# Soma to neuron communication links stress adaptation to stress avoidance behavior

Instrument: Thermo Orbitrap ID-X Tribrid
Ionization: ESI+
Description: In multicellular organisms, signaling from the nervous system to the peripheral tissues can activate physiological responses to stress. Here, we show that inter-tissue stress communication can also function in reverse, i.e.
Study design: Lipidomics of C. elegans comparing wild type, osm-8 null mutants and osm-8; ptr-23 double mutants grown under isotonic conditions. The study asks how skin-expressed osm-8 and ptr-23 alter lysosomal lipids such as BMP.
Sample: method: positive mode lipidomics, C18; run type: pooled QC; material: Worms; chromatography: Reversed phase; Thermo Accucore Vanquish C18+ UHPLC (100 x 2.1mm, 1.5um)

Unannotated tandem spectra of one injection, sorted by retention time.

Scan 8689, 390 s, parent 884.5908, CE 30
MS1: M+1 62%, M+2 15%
184.0732 (100.00)

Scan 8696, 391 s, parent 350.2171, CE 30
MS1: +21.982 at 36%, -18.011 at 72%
91.9094 (100.00)
100.2461 (89.06)
105.5109 (88.57)
136.5242 (87.79)
137.9600 (91.60)
181.5746 (92.33)

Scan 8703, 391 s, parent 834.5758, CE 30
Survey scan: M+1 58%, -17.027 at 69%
184.0732 (100.00)

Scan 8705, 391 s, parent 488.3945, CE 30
94.1320 (100.00)
124.9870 (86.52)
163.0515 (92.24)
183.2338 (94.24)
337.3396 (98.05)

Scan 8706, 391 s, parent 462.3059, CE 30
52.2873 (100.00)
54.3704 (92.33)
101.3212 (94.87)
114.1276 (90.19)
117.2929 (92.77)
145.9905 (97.41)
177.7394 (84.13)
341.1672 (92.04)

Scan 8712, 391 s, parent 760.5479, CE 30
161.9303 (13.56)
184.0734 (100.00)
578.4238 (21.92)
631.9740 (17.68)

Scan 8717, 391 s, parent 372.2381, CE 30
57.9343 (60.89)
63.9421 (65.92)
88.1124 (100.00)
294.3020 (69.14)
336.9722 (66.70)
349.7191 (73.63)

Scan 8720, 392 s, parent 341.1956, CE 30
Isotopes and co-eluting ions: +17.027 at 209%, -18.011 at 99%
50.4944 (92.97)
51.3172 (78.66)
73.9989 (83.45)
94.4190 (81.69)
99.7276 (92.09)
228.1261 (100.00)
313.4080 (83.06)

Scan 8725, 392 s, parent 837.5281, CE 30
146.9814 (10.70)
184.0731 (100.00)
524.3159 (10.62)
665.4523 (14.17)
666.4589 (4.81)

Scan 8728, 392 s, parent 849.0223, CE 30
146.9816 (61.72)
184.0730 (4.82)
487.2215 (6.06)
643.4733 (5.02)
665.4534 (100.00)
666.4568 (50.29)
789.4458 (16.16)
790.4492 (8.67)

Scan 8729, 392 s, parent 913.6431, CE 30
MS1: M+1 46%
100.1186 (40.41)
184.0729 (100.00)
239.0445 (44.09)
377.6517 (39.18)

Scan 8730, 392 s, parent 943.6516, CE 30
125.0002 (4.23)
184.0732 (100.00)
300.0147 (9.45)
301.0124 (8.84)
302.0092 (5.12)
524.3154 (16.82)
525.3159 (6.10)
826.5417 (4.76)

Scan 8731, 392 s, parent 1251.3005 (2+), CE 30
184.0731 (100.00)
185.0774 (7.14)
524.3124 (24.79)
525.3178 (8.39)
665.4535 (29.15)
666.4546 (17.96)
789.4462 (11.41)
790.4453 (8.96)
826.5357 (7.64)
827.5424 (7.68)
848.5247 (13.26)
849.5203 (10.96)
850.5169 (4.06)

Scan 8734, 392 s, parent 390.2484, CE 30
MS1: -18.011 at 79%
53.9000 (11.75)
69.9913 (12.01)
149.0233 (100.00)
203.1936 (11.82)
321.1935 (12.57)

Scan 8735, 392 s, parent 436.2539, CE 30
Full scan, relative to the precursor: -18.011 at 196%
82.0327 (77.10)
116.8768 (69.19)
149.0228 (100.00)
251.5733 (59.03)

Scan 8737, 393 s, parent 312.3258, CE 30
53.9987 (60.30)
79.2150 (63.53)
119.2945 (66.02)
237.7725 (62.55)
312.3290 (100.00)

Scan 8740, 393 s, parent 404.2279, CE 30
55.0254 (74.41)
70.8208 (100.00)
79.1587 (76.61)
117.9627 (69.48)
121.4897 (78.76)
134.1020 (68.26)
184.4635 (66.85)
228.4338 (82.91)

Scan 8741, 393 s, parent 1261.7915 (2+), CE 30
198.0894 (4.56)
665.4543 (100.00)
666.4586 (46.75)
667.4659 (6.78)
789.4471 (51.03)
790.4501 (15.33)
827.1329 (4.07)
848.5176 (61.13)
849.5218 (33.06)
971.0170 (4.34)

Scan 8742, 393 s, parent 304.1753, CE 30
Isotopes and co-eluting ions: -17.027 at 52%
62.5679 (79.69)
69.1508 (82.13)
70.5617 (100.00)
72.5039 (71.58)
111.4462 (68.21)
152.0249 (70.41)

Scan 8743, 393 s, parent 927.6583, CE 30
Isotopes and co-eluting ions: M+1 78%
184.0733 (100.00)
213.0607 (33.59)
279.0311 (29.91)
355.5413 (32.76)

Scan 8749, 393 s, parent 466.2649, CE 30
99.6171 (100.00)
194.2080 (97.80)
266.3179 (84.03)

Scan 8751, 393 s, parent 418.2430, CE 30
71.0234 (90.53)
164.2145 (100.00)
194.9691 (85.06)
241.8992 (88.96)

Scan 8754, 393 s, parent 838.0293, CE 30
146.9816 (4.59)
184.0733 (100.00)
524.3133 (4.67)
665.4537 (7.21)

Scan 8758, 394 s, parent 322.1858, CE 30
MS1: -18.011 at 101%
50.0645 (100.00)
61.3046 (69.38)
87.3748 (85.16)
112.1828 (75.24)

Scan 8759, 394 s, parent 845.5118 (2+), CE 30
181.0274 (7.60)
184.0734 (69.92)
315.3476 (7.06)
341.1775 (18.48)
373.0345 (7.52)
524.2276 (10.91)
524.3160 (100.00)
525.3180 (36.74)
662.4913 (9.39)
864.4875 (24.82)
865.4843 (14.10)
1102.7463 (8.11)
1166.7102 (17.22)

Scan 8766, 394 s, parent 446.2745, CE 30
70.4058 (81.30)
77.5467 (89.84)
180.1017 (100.00)
202.6043 (92.04)
422.7623 (88.53)

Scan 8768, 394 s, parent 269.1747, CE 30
51.0408 (83.50)
59.9632 (81.30)
60.0301 (81.74)
60.9792 (90.97)
65.9256 (82.52)
69.9903 (92.92)
73.0241 (100.00)
78.9751 (75.93)
84.0048 (79.64)
88.0215 (82.52)
92.9014 (69.09)
103.0514 (97.41)
115.8998 (87.26)
117.0668 (76.12)
120.1307 (93.95)
122.8967 (92.87)
139.0356 (83.40)
147.8192 (85.89)
152.9219 (95.12)
162.0626 (86.04)
168.1491 (75.05)
174.9858 (87.06)
208.9685 (86.67)
239.9682 (68.36)
244.8624 (87.74)

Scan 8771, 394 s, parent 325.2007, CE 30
51.7144 (77.93)
59.9492 (90.14)
72.4740 (91.65)
78.7204 (96.29)
80.7394 (100.00)
113.6940 (88.23)

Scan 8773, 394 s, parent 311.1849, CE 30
96.2683 (96.34)
129.9670 (100.00)
152.5056 (97.22)
230.7302 (91.41)

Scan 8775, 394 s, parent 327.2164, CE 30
55.1514 (95.36)
92.3161 (100.00)
145.2894 (95.02)
292.4792 (96.78)

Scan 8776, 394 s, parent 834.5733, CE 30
163.2990 (11.61)
184.0730 (100.00)
239.4569 (12.14)
288.5739 (13.17)
461.6289 (11.39)
584.9427 (12.50)
653.4527 (14.72)

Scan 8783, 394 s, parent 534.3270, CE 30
62.9727 (92.48)
98.9918 (91.89)
329.7371 (100.00)
445.0851 (89.65)

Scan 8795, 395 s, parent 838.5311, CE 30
184.0731 (100.00)

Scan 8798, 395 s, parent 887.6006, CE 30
131.3817 (14.69)
184.0730 (100.00)
185.0763 (19.14)

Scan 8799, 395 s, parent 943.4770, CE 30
184.0731 (100.00)
300.0142 (6.97)
524.3134 (15.65)
525.3156 (4.33)

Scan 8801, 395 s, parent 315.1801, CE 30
76.2257 (78.76)
84.4434 (77.78)
85.9742 (85.94)
130.1396 (100.00)

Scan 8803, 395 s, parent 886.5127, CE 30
184.0733 (100.00)
185.0771 (14.87)

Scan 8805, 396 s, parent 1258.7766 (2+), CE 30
184.0741 (9.19)
184.5538 (7.73)
198.0878 (8.07)
235.3985 (7.04)
238.0179 (8.95)
341.1784 (10.22)
524.2267 (10.53)
524.3154 (100.00)
525.3171 (24.23)
526.3062 (8.21)
572.0360 (8.14)
694.4008 (10.53)
694.9084 (16.53)
845.5214 (13.54)
846.0157 (29.52)
864.4871 (20.84)
865.4904 (11.82)
988.4697 (10.25)
1166.7024 (14.72)
1167.7214 (14.31)
1258.7777 (15.72)

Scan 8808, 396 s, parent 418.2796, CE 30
52.1426 (85.50)
58.2404 (81.69)
62.1970 (81.45)
64.4034 (100.00)
66.8428 (76.76)
70.7773 (89.45)
73.6462 (89.94)
130.6373 (90.14)
136.6915 (79.64)

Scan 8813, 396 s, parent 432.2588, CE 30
53.8310 (26.95)
65.4306 (26.46)
75.9090 (23.30)
82.1853 (20.35)
119.7539 (26.76)
182.7366 (22.51)
310.5522 (26.25)
325.8494 (26.12)
341.1793 (100.00)

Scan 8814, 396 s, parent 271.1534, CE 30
51.9709 (87.01)
64.9459 (92.33)
112.0150 (90.67)
171.4125 (94.14)
180.4574 (84.03)
182.4088 (100.00)

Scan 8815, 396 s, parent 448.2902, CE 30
50.9861 (83.45)
87.0698 (88.67)
102.2254 (92.58)
115.6005 (100.00)
122.7679 (86.77)
183.4976 (93.95)

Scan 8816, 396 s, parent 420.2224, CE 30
52.5384 (79.69)
57.3414 (89.55)
113.0598 (100.00)
308.9750 (81.59)
344.5347 (74.07)

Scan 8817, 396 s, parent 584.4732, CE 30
89.0595 (100.00)
123.1168 (77.73)
202.1064 (88.53)
204.2390 (68.26)
216.8586 (63.43)
534.8753 (73.58)

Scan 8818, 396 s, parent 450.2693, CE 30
68.1319 (83.69)
79.7681 (90.67)
96.5137 (89.11)
120.6019 (100.00)
125.8381 (83.54)
147.0473 (90.87)
166.5668 (83.74)

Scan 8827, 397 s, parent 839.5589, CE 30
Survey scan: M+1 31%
184.0732 (100.00)
185.0765 (13.22)

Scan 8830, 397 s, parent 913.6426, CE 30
157.0974 (33.94)
184.0732 (100.00)
499.2979 (41.60)
516.4775 (32.06)
856.0229 (35.57)

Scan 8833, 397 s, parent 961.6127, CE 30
166.1591 (63.57)
179.7869 (45.70)
184.1709 (72.46)
232.9189 (52.44)
706.6779 (46.88)
780.8236 (60.35)
876.8207 (53.86)
877.4891 (54.10)
943.1278 (100.00)

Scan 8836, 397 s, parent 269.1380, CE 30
83.1517 (90.67)
98.1234 (100.00)
183.0253 (97.07)

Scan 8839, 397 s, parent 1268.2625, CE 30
181.0256 (10.96)
184.0731 (85.60)
198.0888 (12.23)
249.1676 (6.21)
363.9830 (11.17)
419.3710 (8.54)
467.0305 (6.19)
524.3140 (100.00)
525.3168 (31.13)
795.6682 (7.65)
883.4538 (9.27)
1083.6648 (6.81)
1117.1537 (8.47)

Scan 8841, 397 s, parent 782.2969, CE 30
184.0732 (100.00)
315.4875 (11.55)
